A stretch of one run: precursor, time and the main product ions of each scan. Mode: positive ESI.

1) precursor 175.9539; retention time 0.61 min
107.9660 999
148.0755 969
152.9385 901
120.0806 763
171.0233 727
153.0131 704
81.0775 593
141.8428 504
152.9282 492
100.1248 472
166.0278 464
54.0486 460
162.8808 430
68.0173 421
146.9510 390

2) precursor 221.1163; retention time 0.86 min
221.1149 999
203.1056 185
179.1064 173
161.0958 145
175.1114 137
165.0543 135
203.0696 96
193.1217 90
149.0229 76
133.1010 72
203.1427 64
137.0590 60
175.0748 59
161.1321 55
147.0801 51
163.0391 42
193.0860 41
161.0597 41

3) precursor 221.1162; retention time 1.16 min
221.1149 999
179.1064 205
203.1062 171
165.0545 161
175.1113 155
161.0957 154
203.0692 92
193.1217 76
203.1424 70
175.0750 66
137.0592 65
149.0232 58
175.1479 49
161.1316 48
133.1007 48
163.0752 46
193.0870 45
163.0387 44

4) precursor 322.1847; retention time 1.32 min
157.0493 999
203.0914 222
209.1654 146
154.9845 94
244.9374 64
217.1211 61
181.8975 61
236.3006 60
208.2363 60
158.8500 56
77.8728 55

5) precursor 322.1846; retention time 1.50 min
157.0490 999
203.0912 236
209.1660 179
115.0758 88
132.8472 54
236.8599 54
304.1197 54
314.7600 53
154.9329 53
110.9921 52
284.9405 52
72.9878 50
59.0637 49
81.8725 48
55.9800 48
117.1265 48

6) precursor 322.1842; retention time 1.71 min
157.0491 999
209.1644 141
203.0916 125
304.1609 102
82.9035 81
154.8467 57
306.0903 57
150.1459 55
161.7950 55
209.0134 53
276.1615 52
55.0219 51
250.0081 51
114.1511 51
274.8078 49
73.8823 46

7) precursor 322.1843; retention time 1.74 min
157.0491 999
209.1643 176
203.0905 129
256.8073 70
258.1189 68
318.3791 61
151.8859 59
162.0126 58
173.0357 58
103.1068 57
160.0935 56
286.0963 53
145.8969 53
88.9233 53
76.0276 50

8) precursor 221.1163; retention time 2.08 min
221.1150 999
203.1058 205
179.1061 194
165.0542 185
161.0955 163
175.1111 153
203.0693 96
193.1216 82
203.1422 71
149.0226 70
137.0595 64
161.1322 62
133.1008 54
161.0594 54
165.0904 54
175.0753 50
147.0805 48
147.1166 48

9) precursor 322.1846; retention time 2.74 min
157.0489 999
304.1423 355
203.0902 203
209.1636 165
305.1357 101
235.2265 68
280.7333 65
158.0721 61
115.9851 61
116.8526 60
314.1474 60
178.0935 55
63.9955 51
50.9119 48

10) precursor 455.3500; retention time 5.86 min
455.3476 999
437.3372 570
324.2538 122
323.2503 77
210.1674 35
342.2644 30
209.1637 27
435.3324 26

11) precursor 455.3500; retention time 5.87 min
455.3481 999
437.3376 620
324.2542 127
323.2506 73
342.2646 40
209.1642 32
210.1674 32
435.3315 31
322.2462 30

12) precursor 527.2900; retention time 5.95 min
527.2922 999
491.2888 190

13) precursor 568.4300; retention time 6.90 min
568.4322 999
550.4216 549
437.3379 158
323.2512 88
324.2546 77
209.1644 73
436.3350 67
210.1676 61
455.3468 47
322.2464 47
343.2477 28
342.2437 26
114.0908 24

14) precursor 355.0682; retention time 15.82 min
91.0568 999
355.0689 689
285.0088 667
303.0189 487
268.9768 347
286.9880 262
114.0729 120
304.9994 72
73.0464 72
308.9002 66
109.0683 48

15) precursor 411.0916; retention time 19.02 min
411.0923 999
211.1881 178
210.1845 156
228.2140 49
227.2112 36
212.1909 24
330.9334 13
396.0676 13
375.2449 8
229.2191 8
270.9841 8
233.8773 8
362.2944 8
174.0012 8

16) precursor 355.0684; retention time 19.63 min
91.0570 999
355.0700 761
285.0090 694
303.0196 506
268.9777 363
175.0155 318
286.9884 254
229.0622 243
114.0730 194
308.8990 102
304.9997 61
109.0677 48
199.0740 45
95.0158 44
267.1400 40

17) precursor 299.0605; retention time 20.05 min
271.0791 999
211.0576 995
285.0280 830
283.0525 668
122.0714 603
281.1540 524
201.1267 519
253.1951 480
225.0734 448
231.9836 341
119.0854 336
81.0693 315
67.0304 313
248.8871 311
257.1919 285
148.1821 271
62.0005 262
123.0058 260

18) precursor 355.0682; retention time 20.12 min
91.0568 999
355.0687 751
285.0087 728
303.0191 466
268.9773 324
286.9878 270
114.0728 183
73.0463 63
304.9979 59
109.0674 50

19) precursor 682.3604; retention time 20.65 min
581.2406 999
525.1771 333
637.3033 232
393.0852 128
553.3317 61
337.0232 47

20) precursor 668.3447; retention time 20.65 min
581.2409 999
525.1786 323
637.3035 213
393.0851 127
337.0236 41

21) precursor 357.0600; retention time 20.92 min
91.0570 999
287.0070 618
305.0172 470
270.9747 302
114.0730 244
93.0538 240
288.9857 238
285.0086 166
303.0194 96
286.0096 82
297.0932 74
268.9771 73
92.0560 66
304.0203 65
269.9781 63
306.9959 61
109.0676 57
73.0464 50

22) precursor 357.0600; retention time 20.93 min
91.0569 999
287.0074 634
305.0171 420
270.9747 312
114.0729 264
288.9852 238
93.0538 209
285.0087 172
297.0935 139
303.0194 119
286.0094 104
268.9767 66
304.0206 66
92.0559 60
73.0464 58
306.9956 58
116.0695 51
269.9787 47

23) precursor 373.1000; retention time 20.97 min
91.0571 999
357.0671 604
287.0077 603
305.0172 420
270.9754 309
114.0729 293
288.9854 265
301.0585 216
285.0087 181
93.0540 171
80.9476 171
303.0196 137
286.0105 100
304.0206 93
92.0566 89
306.9966 74
269.9779 66
138.9059 65

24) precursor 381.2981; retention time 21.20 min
95.0851 999
265.2518 948
83.0850 877
109.1007 814
97.1006 791
135.1163 756
81.0694 680
121.1009 675
69.0695 476
111.1170 412
123.1162 342
247.2404 335
149.1324 265
163.1475 220
67.0540 215
85.1006 184
97.0645 177
93.0695 170

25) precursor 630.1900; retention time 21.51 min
357.0674 999
299.0608 548
355.0701 507
223.0629 430
356.0695 335
361.0240 330
91.0569 325
359.0276 300
301.0588 294
373.0840 243
225.0615 227
375.0811 207
167.0559 199
303.0194 177
300.0653 166
287.0090 156
285.0095 142
224.0654 135

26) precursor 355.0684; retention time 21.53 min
91.0569 999
355.0688 724
285.0088 662
303.0193 454
268.9773 294
286.9881 254
114.0728 183
73.0463 63
304.9983 58
109.0674 44

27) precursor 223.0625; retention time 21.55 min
223.0633 999
207.0307 69
214.9862 35

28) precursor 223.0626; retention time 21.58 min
223.0633 999
207.0322 55
214.9856 40
217.0639 34
205.1221 30
117.0544 28
163.1110 28
85.0644 28
163.0757 24
177.0907 21
213.0261 18
181.1211 17
123.0799 17
123.1078 17
204.2226 17
82.9338 15
68.0646 15
71.9104 15

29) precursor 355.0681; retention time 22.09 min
91.0570 999
285.0091 679
303.0194 473
355.0700 408
268.9777 344
286.9885 269
114.0732 170
304.9998 63
109.0674 51
73.0465 48

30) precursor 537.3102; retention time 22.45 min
467.2333 999
397.1550 891
537.3107 480
327.0781 234
300.0600 78
71.0849 69
299.0610 64
455.1118 43

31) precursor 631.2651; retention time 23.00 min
343.1300 999
311.1251 349
361.1405 106
384.1562 51
142.9379 49

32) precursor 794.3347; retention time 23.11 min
421.0392 999
423.0184 420
441.0288 417
463.0863 417
345.0081 405
153.0696 292
439.0476 165
381.0298 146
459.0375 135
288.9675 130
363.0186 121
167.0845 84
286.9872 75
387.0546 73
268.9761 69
369.0450 64
457.0580 62
152.0610 50

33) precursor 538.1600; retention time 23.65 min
301.0584 999
299.0608 844
167.0550 498
300.0615 417
417.0336 249
346.9731 216
361.0255 186
91.0569 131
169.0515 120
239.0944 120
149.0445 117
168.0549 89
344.9740 83
223.0631 73
359.0277 71
345.9756 66
241.0913 63
416.0363 52

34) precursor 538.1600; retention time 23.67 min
301.0588 999
299.0612 834
167.0552 511
300.0620 412
417.0345 267
346.9738 222
361.0258 181
91.0571 136
169.0517 135
149.0446 123
239.0949 111
168.0549 80
359.0286 72
344.9746 70
241.0914 67
223.0635 66
345.9763 59
360.0284 55

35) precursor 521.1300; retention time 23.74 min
301.0580 999
299.0610 722
343.1300 595
167.0549 578
300.0606 288
346.9732 269
345.1324 165
169.0525 162
91.0574 144
417.0335 126
168.0575 120
241.0926 111
361.0262 97
225.0412 91
344.9772 83
114.0732 65
239.0930 64
472.0765 60

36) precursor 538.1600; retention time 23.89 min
301.0586 999
299.0609 757
167.0551 501
300.0618 401
417.0337 286
346.9735 211
361.0257 170
169.0518 130
91.0569 130
239.0943 107
168.0556 89
149.0445 74
359.0270 72
344.9739 69
241.0920 68
345.9766 54
415.0365 52
360.0293 49

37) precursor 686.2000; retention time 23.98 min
361.0252 999
359.0271 869
239.0943 493
360.0274 490
91.0569 442
167.0550 365
357.0664 322
225.0423 249
355.0684 217
299.0604 199
241.0910 186
301.0581 146
431.0846 141
240.0955 138
300.0598 121
227.0374 119
356.0697 115
114.0729 111

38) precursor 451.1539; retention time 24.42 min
446.1493 999
246.0910 302
423.1339 265
247.0982 240
233.0831 235
428.1375 235
348.1819 204
232.0746 172
451.1569 164
260.1049 137
367.0864 105
205.0512 95
288.1380 93
325.0399 72
207.0299 65
287.1302 61
313.0393 52
219.0666 52

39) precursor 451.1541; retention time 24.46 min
446.1491 999
246.0909 412
233.0826 328
423.1326 326
428.1393 256
232.0751 210
247.0983 185
451.1554 149
288.1372 146
260.1058 124
348.1826 123
205.0508 106
441.1453 105
410.1233 104
313.0398 102
218.0597 87
219.0680 82
367.0852 81

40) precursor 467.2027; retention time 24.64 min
355.0786 999
467.2033 830
311.0889 522
198.9641 433
242.9538 321
356.0818 127
312.0921 62

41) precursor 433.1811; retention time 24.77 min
405.1606 999
423.1720 776
428.1790 187
356.9104 166
98.9837 165
312.9218 115
374.9218 107
312.1659 99
295.1394 95
387.1568 86
351.1290 73
379.9252 63
330.9333 61
138.0738 43
336.1670 41
375.0977 41

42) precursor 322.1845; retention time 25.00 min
252.8719 999
157.0491 446
275.8882 361
226.8922 305
221.9139 222
293.8968 217
249.9088 183
222.9422 175
270.8824 173
293.7961 163
209.1637 160
250.9371 129
259.1319 115
110.1222 105
204.9327 101
231.0857 70
236.0328 68
283.1182 67

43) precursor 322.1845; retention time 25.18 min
252.8723 999
157.0490 596
226.8934 375
275.8876 360
249.9095 279
221.9141 229
293.8992 220
222.9443 200
270.8841 148
208.8841 100
250.9394 83
304.1606 74
302.9959 70
224.2728 63
168.1987 63
55.0404 60
66.0074 58
200.9872 55

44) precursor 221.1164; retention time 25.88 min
221.1149 999
203.1058 193
179.1065 183
175.1117 176
165.0543 142
161.0960 129
203.0698 108
203.1420 80
90.9764 75
137.0594 69
149.0235 68
120.9804 62
193.1211 61
163.0387 60
161.0596 59
163.0751 57
193.0845 57
175.1482 54

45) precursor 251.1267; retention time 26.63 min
251.1289 999
149.0230 791
233.1162 723
205.1218 652
193.0491 407
195.1015 396
233.1517 374
191.1070 328
205.0851 259
163.1117 214
187.1117 209
191.1432 203
209.1336 174
163.0747 173
215.1071 157
59.0494 156
177.0918 152
205.1594 147

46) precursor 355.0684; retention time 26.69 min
91.0570 999
355.0699 863
285.0091 722
303.0200 538
268.9774 378
286.9883 375
114.0730 132
73.0464 78
327.1213 50
337.1796 41

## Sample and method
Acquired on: LTQ Orbitrap Elite
Sample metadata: run type: blank
Project: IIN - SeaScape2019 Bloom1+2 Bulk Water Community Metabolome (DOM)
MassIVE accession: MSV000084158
